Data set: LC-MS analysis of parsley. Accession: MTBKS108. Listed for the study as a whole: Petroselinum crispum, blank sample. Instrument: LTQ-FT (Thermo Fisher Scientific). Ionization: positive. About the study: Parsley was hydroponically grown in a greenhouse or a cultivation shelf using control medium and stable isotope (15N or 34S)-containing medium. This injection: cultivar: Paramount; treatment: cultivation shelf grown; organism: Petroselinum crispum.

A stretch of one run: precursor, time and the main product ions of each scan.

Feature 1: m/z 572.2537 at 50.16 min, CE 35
406.945 [100]
230.932 [76]
389.163 [67]
424.964 [66]
361.012 [42]
248.811 [39]
302.976 [21]
343.141 [21]
424.146 [10]
554.092 [9]

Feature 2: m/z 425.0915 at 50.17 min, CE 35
406.322 [100]
407.297 [96]
381.444 [37]
274.206 [28]
410.070 [27]
396.751 [22]
403.365 [19]
394.448 [18]
411.110 [17]
292.153 [17]

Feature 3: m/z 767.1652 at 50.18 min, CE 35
301.097 [100]
549.208 [61]
681.155 [18]
258.156 [8]
463.087 [7]
519.206 [6]
286.133 [5]
749.264 [4]
635.093 [4]
723.303 [3]

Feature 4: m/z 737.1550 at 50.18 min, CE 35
605.144 [100]
271.076 [77]
519.107 [25]
651.227 [6]
561.360 [5]
403.257 [2]

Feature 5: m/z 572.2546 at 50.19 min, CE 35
406.991 [100]
424.808 [89]
230.974 [74]
389.065 [69]
360.943 [54]
248.945 [36]
343.198 [25]
406.221 [15]
553.604 [15]
303.129 [14]

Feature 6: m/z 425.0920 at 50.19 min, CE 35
406.294 [100]
407.333 [99]
381.205 [36]
401.349 [19]
230.049 [15]
362.704 [11]
302.040 [10]
397.329 [10]
365.200 [10]
291.295 [9]

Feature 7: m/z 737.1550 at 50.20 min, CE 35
271.102 [100]
605.202 [99]
606.198 [50]
519.165 [40]
272.062 [22]
520.265 [12]
561.204 [8]
651.185 [7]
652.186 [4]
719.254 [3]

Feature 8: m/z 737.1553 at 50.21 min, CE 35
605.186 [100]
271.072 [87]
519.187 [40]
606.155 [35]
272.076 [18]
520.206 [11]
651.163 [8]
561.161 [6]
652.203 [4]
719.189 [3]

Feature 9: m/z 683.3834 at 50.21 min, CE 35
301.135 [100]
551.233 [83]
302.090 [82]
303.242 [68]
665.396 [19]
550.199 [17]
549.201 [16]
286.133 [11]
288.124 [8]
596.930 [7]

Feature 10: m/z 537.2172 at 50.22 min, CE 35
519.442 [100]
518.485 [74]
357.356 [39]
287.189 [29]
475.530 [28]
416.334 [27]
369.196 [24]
509.330 [23]
425.469 [21]
331.341 [21]

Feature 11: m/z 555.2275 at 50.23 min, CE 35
253.217 [100]
254.101 [21]
196.101 [16]
538.393 [16]
527.458 [13]
271.235 [12]
427.424 [10]
511.522 [9]
537.562 [8]
512.547 [7]

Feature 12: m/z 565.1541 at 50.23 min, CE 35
271.060 [100]
317.159 [62]
433.137 [52]
479.138 [7]
547.437 [6]
301.066 [5]
546.334 [5]
403.179 [5]
521.020 [2]
